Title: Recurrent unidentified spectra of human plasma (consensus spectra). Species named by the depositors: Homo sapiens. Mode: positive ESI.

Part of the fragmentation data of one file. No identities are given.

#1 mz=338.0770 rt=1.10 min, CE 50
• 55.0540 [5]
• 56.9647 [100]
• 70.0399 [5]
• 70.0649 [4]
• 74.9752 [5]
• 86.0962 [8]
• 126.0296 [11]
• 134.0964 [16]
• 140.0380 [7]
• 141.0406 [30]
• 142.0537 [7]
• 144.0331 [8]
• 152.0090 [10]
• 158.0489 [16]
• 160.0644 [26]
• 169.0355 [72]
• 170.0193 [5]
• 170.0389 [10]
• 174.0186 [4]
• 178.0750 [5]
• 188.0589 [7]
• 189.0433 [6]
• 199.9975 [8]
• 206.0699 [6]
• 217.0244 [4]
• 218.0084 [7]
• 224.0805 [5]
• 224.9929 [5]
• 243.0035 [34]
• 243.9877 [5]
• 261.0143 [22]
• 266.1906 [5]

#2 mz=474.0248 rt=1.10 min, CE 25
• 204.0632 [8]
• 226.0452 [6]
• 248.9615 [64]
• 249.9646 [5]
• 258.9904 [6]
• 293.9592 [100]
• 294.9629 [8]
• 394.0586 [4]

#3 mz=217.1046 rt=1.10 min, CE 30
• 55.0536 [2]
• 56.0488 [4]
• 58.0645 [3]
• 70.0645 [3]
• 72.0802 [7]
• 81.0694 [2]
• 84.0802 [2]
• 85.0279 [2]
• 91.0538 [3]
• 95.0850 [2]
• 99.0912 [20]
• 102.0545 [19]
• 105.0696 [2]
• 111.0435 [2]
• 114.9711 [6]
• 119.0851 [2]
• 126.0909 [2]
• 128.0701 [2]
• 129.0695 [3]
• 130.0495 [4]
• 133.1009 [2]
• 135.9260 [2]
• 143.0808 [4]
• 147.1164 [2]
• 151.9364 [3]
• 152.9381 [2]
• 153.9366 [9]
• 155.0702 [2]
• 162.9485 [2]
• 171.0811 [2]
• 171.9471 [2]
• 173.0371 [8]
• 189.0880 [3]
• 193.8897 [2]
• 198.1125 [3]
• 217.1048 [100]

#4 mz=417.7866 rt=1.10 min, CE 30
• 58.0652 [5]
• 102.0914 [41]
• 154.0863 [49]
• 172.0968 [7]
• 174.1123 [5]
• 197.1284 [34]
• 215.1390 [100]
• 216.1425 [9]
• 233.9737 [9]
• 265.1889 [6]
• 270.1812 [7]
• 288.1918 [9]
• 306.2022 [17]
• 315.2389 [10]
• 333.2496 [11]
• 406.3025 [7]
• 417.7864 [11]

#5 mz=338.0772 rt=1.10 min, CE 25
• 56.9646 [6]
• 67.0541 [4]
• 69.0697 [5]
• 81.0699 [11]
• 83.0854 [5]
• 95.0854 [11]
• 109.1011 [6]
• 160.0756 [12]
• 170.0487 [8]
• 170.9697 [4]
• 171.0326 [4]
• 188.0594 [10]
• 189.0430 [8]
• 199.0140 [9]
• 206.0700 [47]
• 217.0247 [11]
• 224.0803 [17]
• 224.9933 [11]
• 243.0035 [46]
• 252.0650 [6]
• 261.0140 [16]
• 263.2367 [5]
• 270.0761 [14]
• 286.0711 [5]
• 288.0865 [6]
• 295.0711 [65]
• 296.0748 [5]
• 313.0817 [100]
• 314.0854 [7]
• 319.1540 [6]
• 320.0665 [5]
• 321.0505 [6]
• 331.0923 [16]
• 338.0770 [96]

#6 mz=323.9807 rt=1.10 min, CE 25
• 58.0653 [18]
• 80.9480 [19]
• 102.0550 [9]
• 107.0493 [70]
• 108.0570 [8]
• 136.0757 [8]
• 146.0136 [15]
• 162.0502 [9]
• 171.9930 [48]
• 172.0294 [29]
• 191.0029 [6]
• 192.0379 [10]
• 192.9792 [13]
• 196.9745 [10]
• 200.0243 [59]
• 204.0608 [53]
• 207.9905 [21]
• 209.0135 [6]
• 216.0192 [35]
• 218.0349 [60]
• 220.9776 [32]
• 222.9540 [13]
• 236.0219 [10]
• 236.9702 [6]
• 238.0016 [7]
• 239.0090 [27]
• 244.0142 [100]
• 249.0092 [9]
• 260.8103 [6]
• 264.9883 [47]
• 278.8206 [19]
• 280.0118 [8]
• 282.9988 [7]
• 288.0027 [10]
• 289.9203 [7]
• 301.8370 [6]

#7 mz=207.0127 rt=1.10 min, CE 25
• 56.0496 [26]
• 56.9649 [89]
• 57.0337 [24]
• 60.0445 [50]
• 69.0336 [21]
• 70.0652 [23]
• 80.9479 [66]
• 81.0336 [39]
• 81.0700 [33]
• 85.0285 [50]
• 86.0601 [30]
• 91.0543 [32]
• 95.0856 [28]
• 101.0598 [40]
• 105.0699 [25]
• 107.0492 [24]
• 119.0491 [24]
• 119.0856 [21]
• 121.0648 [59]
• 123.0440 [32]
• 134.0600 [27]
• 136.0757 [26]
• 142.0321 [61]
• 147.0440 [24]
• 147.1171 [25]
• 149.9404 [55]
• 158.0490 [29]
• 160.0646 [54]
• 160.0756 [74]
• 162.0549 [100]
• 162.0914 [50]
• 165.0548 [21]
• 184.9092 [61]
• 188.0376 [50]
• 188.0593 [40]
• 188.0913 [33]

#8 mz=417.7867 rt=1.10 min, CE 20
• 102.0914 [5]
• 154.0863 [2]
• 174.1125 [3]
• 197.1284 [2]
• 215.1390 [27]
• 216.1427 [2]
• 233.9736 [8]
• 234.9810 [1]
• 306.2022 [6]
• 310.7202 [1]
• 333.2494 [1]
• 408.7810 [1]
• 417.7865 [100]

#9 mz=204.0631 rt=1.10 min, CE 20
• 60.0445 [65]
• 84.0807 [4]
• 85.0285 [8]
• 86.0965 [21]
• 102.0913 [7]
• 103.0947 [7]
• 126.0548 [5]
• 140.1071 [5]
• 158.0599 [5]
• 176.0707 [7]
• 204.0632 [100]

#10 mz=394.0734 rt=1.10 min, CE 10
• 149.0234 [5]
• 150.0268 [5]
• 226.0451 [100]
• 227.0487 [6]

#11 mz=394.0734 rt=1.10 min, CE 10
• 226.0450 [100]
• 227.0487 [6]

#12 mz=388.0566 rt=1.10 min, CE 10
• 132.1019 [1]
• 220.0187 [2]
• 238.0383 [1]
• 327.0241 [1]
• 388.0564 [100]

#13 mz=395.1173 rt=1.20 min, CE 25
• 209.0533 [100]
• 210.0570 [4]

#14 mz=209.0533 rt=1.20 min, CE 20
• 69.0335 [1]
• 69.0699 [1]
• 70.0652 [3]
• 72.0808 [1]
• 81.0699 [1]
• 84.0444 [1]
• 87.0440 [1]
• 93.0699 [1]
• 95.0491 [1]
• 95.0855 [1]
• 107.0855 [1]
• 109.1011 [1]
• 119.0162 [16]
• 121.0647 [1]
• 121.1011 [1]
• 136.0756 [1]
• 149.0232 [1]
• 152.0317 [1]
• 162.0565 [1]
• 162.0913 [2]
• 163.0866 [1]
• 164.0705 [1]
• 164.1069 [1]
• 166.0862 [1]
• 169.0356 [2]
• 180.1020 [1]
• 181.0970 [5]
• 190.0863 [1]
• 190.1071 [1]
• 191.0372 [5]
• 191.0815 [1]
• 191.1180 [1]
• 191.1430 [1]
• 192.1020 [1]
• 209.0533 [100]

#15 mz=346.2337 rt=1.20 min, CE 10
• 346.2337 [100]

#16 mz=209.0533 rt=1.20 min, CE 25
• 67.0542 [6]
• 69.0335 [10]
• 69.0699 [6]
• 70.0652 [22]
• 72.0807 [5]
• 81.0699 [8]
• 84.0445 [10]
• 84.0808 [5]
• 87.0440 [7]
• 93.0698 [7]
• 95.0491 [5]
• 95.0855 [8]
• 97.0647 [5]
• 107.0855 [6]
• 119.0161 [100]
• 120.0807 [5]
• 121.0647 [5]
• 136.0756 [7]
• 149.0234 [5]
• 153.1021 [5]
• 162.0560 [5]
• 162.0913 [10]
• 163.0867 [12]
• 163.1228 [5]
• 164.0704 [5]
• 164.1069 [6]
• 166.0861 [5]
• 180.1017 [5]
• 181.0969 [19]
• 190.0864 [6]
• 190.1070 [5]
• 191.0371 [11]
• 191.0812 [7]
• 191.1178 [7]
• 192.1019 [5]
• 209.0533 [87]

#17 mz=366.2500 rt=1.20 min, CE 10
• 366.2500 [100]

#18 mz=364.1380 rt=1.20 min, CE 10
• 227.0790 [1]
• 364.1379 [100]

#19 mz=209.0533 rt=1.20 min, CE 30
• 55.0544 [4]
• 67.0544 [6]
• 69.0337 [10]
• 69.0700 [5]
• 70.0653 [18]
• 73.0108 [5]
• 81.0700 [7]
• 84.0445 [10]
• 84.0809 [5]
• 93.0700 [5]
• 95.0493 [5]
• 95.0856 [6]
• 107.0856 [4]
• 119.0162 [100]
• 120.0196 [5]
• 120.0808 [4]
• 149.0233 [10]
• 149.9404 [7]
• 151.9375 [4]
• 162.0914 [5]
• 163.0867 [10]
• 181.0969 [6]
• 209.0529 [8]

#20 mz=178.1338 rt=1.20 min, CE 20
• 161.1283 [1]
• 178.1339 [100]

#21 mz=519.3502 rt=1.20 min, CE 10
• 518.4933 [1]
• 519.3501 [100]

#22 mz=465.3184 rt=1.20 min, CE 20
• 284.8903 [2]
• 406.9910 [3]
• 465.3182 [100]

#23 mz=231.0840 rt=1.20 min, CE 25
• 70.0652 [19]
• 80.9479 [37]
• 81.0335 [5]
• 84.0444 [66]
• 84.9598 [36]
• 86.0964 [5]
• 102.9703 [7]
• 114.9716 [7]
• 120.9808 [4]
• 140.0019 [36]
• 142.0863 [12]
• 157.9746 [12]
• 158.0125 [50]
• 164.0298 [5]
• 167.9509 [5]
• 167.9968 [10]
• 168.9459 [4]
• 174.0138 [19]
• 174.1278 [6]
• 175.9851 [18]
• 176.0229 [11]
• 181.9429 [5]
• 185.0962 [11]
• 186.0073 [60]
• 190.9432 [8]
• 191.9513 [6]
• 203.9802 [5]
• 204.0180 [96]
• 208.9539 [19]
• 209.9378 [24]
• 214.1074 [23]
• 214.1436 [9]
• 221.9906 [11]
• 222.0285 [22]
• 231.0840 [100]

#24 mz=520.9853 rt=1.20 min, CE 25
• 161.0121 [4]
• 186.9913 [7]
• 205.0019 [18]
• 211.0278 [5]
• 223.0124 [12]
• 229.0383 [6]
• 231.0175 [5]
• 248.9917 [52]
• 255.0175 [9]
• 264.2686 [5]
• 267.0023 [43]
• 273.0281 [9]
• 275.0073 [5]
• 289.0230 [4]
• 299.0073 [9]
• 317.0179 [38]
• 318.9971 [12]
• 328.9580 [26]
• 335.0283 [7]
• 337.0077 [16]
• 342.9971 [10]
• 346.9685 [11]
• 361.0077 [24]
• 386.9869 [12]
• 404.9974 [100]
• 406.0008 [11]
• 423.0079 [85]
• 424.0112 [9]

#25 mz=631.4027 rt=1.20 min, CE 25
• 154.0861 [2]
• 156.9482 [2]
• 197.1282 [3]
• 226.0450 [38]
• 248.0269 [3]
• 264.2685 [4]
• 326.2072 [19]
• 327.2104 [2]
• 331.2337 [4]
• 385.2447 [2]
• 429.1008 [2]
• 449.9830 [3]
• 450.0554 [3]
• 612.6067 [2]
• 631.4025 [100]

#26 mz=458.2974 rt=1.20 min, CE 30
• 154.0862 [35]
• 172.0968 [6]
• 196.1444 [98]
• 197.1285 [17]
• 197.1478 [6]
• 214.1550 [100]
• 215.1584 [6]
• 245.1495 [27]
• 288.1915 [7]
• 342.2019 [13]
• 440.2864 [8]
• 458.2973 [38]

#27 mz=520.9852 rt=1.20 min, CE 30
• 98.9754 [5]
• 116.9859 [5]
• 134.9965 [5]
• 143.0016 [10]
• 161.0121 [20]
• 163.0278 [6]
• 172.9522 [7]
• 186.9914 [21]
• 203.0227 [6]
• 205.0020 [56]
• 211.0278 [10]
• 223.0125 [42]
• 229.0383 [12]
• 230.9814 [7]
• 231.0175 [8]
• 242.9577 [7]
• 248.9918 [100]
• 249.9952 [5]
• 255.0176 [11]
• 264.2686 [6]
• 267.0023 [82]
• 273.0282 [12]
• 275.0074 [8]
• 289.0231 [5]
• 299.0074 [11]
• 317.0179 [26]
• 318.9973 [12]
• 328.9581 [21]
• 337.0077 [15]
• 342.9973 [10]
• 346.9688 [9]
• 361.0078 [15]
• 386.9870 [13]
• 404.9975 [52]
• 406.0012 [6]
• 423.0080 [21]

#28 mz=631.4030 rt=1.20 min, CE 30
• 154.0862 [14]
• 155.1178 [3]
• 156.9483 [2]
• 172.0967 [13]
• 173.1283 [7]
• 197.1285 [21]
• 215.1391 [4]
• 226.0450 [55]
• 248.0267 [7]
• 262.2528 [2]
• 263.1600 [4]
• 264.2683 [3]
• 270.1815 [4]
• 288.1918 [6]
• 289.1758 [7]
• 307.2129 [3]
• 308.1967 [3]
• 313.2230 [2]
• 325.2233 [4]
• 326.2073 [37]
• 327.2105 [3]
• 331.2342 [11]
• 344.2180 [3]
• 369.2490 [3]
• 385.2446 [3]
• 387.2599 [4]
• 416.2861 [2]
• 417.2705 [2]
• 435.2813 [2]
• 449.9838 [2]
• 450.0564 [4]
• 459.2815 [3]
• 460.3134 [4]
• 485.3444 [4]
• 613.3931 [3]
• 631.4026 [100]

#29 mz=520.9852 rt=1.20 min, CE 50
• 56.9649 [16]
• 84.9598 [25]
• 98.9754 [13]
• 102.9703 [5]
• 116.9860 [14]
• 124.9910 [19]
• 133.0173 [4]
• 134.9965 [14]
• 136.9312 [5]
• 143.0016 [60]
• 144.9809 [6]
• 154.9417 [11]
• 158.9965 [6]
• 161.0122 [100]
• 162.9914 [12]
• 172.9523 [32]
• 177.0071 [10]
• 179.0227 [15]
• 186.9914 [26]
• 190.9628 [17]
• 205.0020 [48]
• 223.0125 [29]
• 248.9919 [9]
• 267.0024 [5]

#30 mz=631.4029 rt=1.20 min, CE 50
• 82.0651 [4]
• 100.0757 [7]
• 110.0964 [15]
• 111.0917 [8]
• 113.1073 [5]
• 118.0862 [10]
• 126.0913 [4]
• 130.0863 [5]
• 154.0862 [100]
• 155.1178 [12]
• 172.0967 [42]
• 173.1285 [6]
• 197.1284 [51]
• 226.0450 [20]
• 248.0272 [5]

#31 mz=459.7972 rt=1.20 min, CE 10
• 374.2516 [1]
• 459.7969 [100]

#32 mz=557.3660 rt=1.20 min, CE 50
• 62.9821 [4]
• 70.0655 [5]
• 84.0812 [5]
• 100.0760 [6]
• 110.0968 [14]
• 111.0919 [5]
• 113.1076 [9]
• 129.1026 [4]
• 143.1181 [5]
• 154.0865 [100]
• 155.0899 [5]
• 155.1180 [7]
• 171.1128 [5]
• 172.0971 [60]
• 173.1286 [12]
• 196.1447 [5]
• 197.1286 [63]
• 213.0248 [25]
• 225.0179 [6]
• 226.1555 [4]
• 231.0353 [45]
• 240.9908 [10]
• 243.0290 [27]
• 245.1496 [5]
• 253.0172 [4]
• 259.0014 [4]
• 261.0396 [10]
• 267.0403 [12]
• 270.1816 [4]
• 271.0280 [4]
• 285.0508 [22]
• 368.2654 [10]
• 386.2762 [7]
• 391.0336 [4]

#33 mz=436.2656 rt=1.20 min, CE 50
• 72.0808 [6]
• 100.0757 [8]
• 110.0600 [4]
• 118.0863 [8]
• 130.0863 [11]
• 154.0863 [63]
• 155.0895 [4]
• 156.1018 [7]
• 172.0968 [25]
• 174.1125 [100]
• 175.1162 [5]
• 197.1285 [4]

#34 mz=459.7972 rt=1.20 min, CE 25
• 154.0859 [7]
• 172.0967 [50]
• 197.1284 [12]
• 245.1492 [8]
• 263.1600 [36]
• 288.1915 [5]
• 328.7205 [49]
• 329.2219 [13]
• 336.7181 [5]
• 337.7248 [7]
• 374.2523 [40]
• 374.7537 [15]
• 375.2549 [4]
• 459.7969 [100]

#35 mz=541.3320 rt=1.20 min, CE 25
• 156.9482 [5]
• 226.0451 [14]
• 541.3323 [100]

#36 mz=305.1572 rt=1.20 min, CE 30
• 67.0540 [2]
• 69.0333 [1]
• 69.0697 [1]
• 70.0649 [1]
• 80.9476 [3]
• 81.0696 [2]
• 82.9446 [1]
• 83.0853 [1]
• 84.0444 [8]
• 84.9594 [3]
• 85.0520 [3]
• 86.0961 [2]
• 93.0696 [2]
• 95.0852 [2]
• 107.0853 [2]
• 109.1008 [1]
• 119.0854 [1]
• 121.1009 [2]
• 130.0496 [1]
• 133.1010 [1]
• 135.1164 [1]
• 147.1164 [1]
• 174.0140 [1]
• 176.0653 [1]
• 178.2276 [1]
• 186.0070 [1]
• 193.9482 [1]
• 195.9471 [1]
• 197.0129 [1]
• 204.0178 [2]
• 221.1538 [1]
• 235.9002 [5]
• 241.9528 [2]
• 253.9115 [2]
• 281.9059 [2]
• 305.1571 [100]

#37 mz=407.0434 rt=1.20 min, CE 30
• 213.0605 [7]
• 215.0159 [100]
• 216.0193 [5]

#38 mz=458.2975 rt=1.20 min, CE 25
• 89.0598 [4]
• 154.0862 [13]
• 171.1124 [4]
• 172.0967 [4]
• 196.1443 [43]
• 197.1284 [9]
• 214.1550 [89]
• 215.1583 [4]
• 245.1495 [21]
• 288.1916 [8]
• 342.2022 [9]
• 440.2869 [9]
• 458.2971 [100]

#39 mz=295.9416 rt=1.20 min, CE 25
• 83.0605 [14]
• 84.0445 [22]
• 101.0472 [14]
• 110.0714 [62]
• 138.0663 [4]
• 140.0019 [6]
• 158.0125 [10]
• 158.0841 [4]
• 159.0917 [17]
• 165.0772 [19]
• 169.0761 [19]
• 171.9981 [10]
• 186.0075 [18]
• 190.9432 [40]
• 204.0180 [37]
• 204.9150 [7]
• 207.9700 [7]
• 208.9095 [8]
• 208.9538 [100]
• 222.0285 [9]
• 226.9198 [40]
• 232.0131 [5]
• 236.9486 [25]
• 249.9802 [19]
• 251.1293 [9]
• 254.9149 [25]
• 254.9592 [22]
• 269.0448 [8]
• 272.9254 [24]
• 279.1248 [5]

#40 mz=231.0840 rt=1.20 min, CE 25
• 58.0651 [3]
• 60.0809 [8]
• 70.0653 [11]
• 71.0685 [4]
• 80.9480 [10]
• 84.0445 [26]
• 84.9598 [10]
• 114.0662 [5]
• 114.9716 [13]
• 124.0754 [3]
• 125.0791 [2]
• 128.9870 [2]
• 140.0017 [4]
• 140.9871 [3]
• 142.0863 [15]
• 143.0896 [22]
• 149.9404 [3]
• 157.9746 [4]
• 158.0125 [17]
• 167.9506 [4]
• 171.0845 [4]
• 174.0139 [7]
• 175.9852 [13]
• 176.0231 [10]
• 179.9715 [6]
• 181.9427 [4]
• 185.0961 [7]
• 185.9853 [3]
• 186.0076 [6]
• 204.0180 [36]
• 208.9539 [14]
• 209.0133 [2]
• 214.1072 [3]
• 221.9909 [9]
• 222.0286 [15]
• 231.0840 [100]
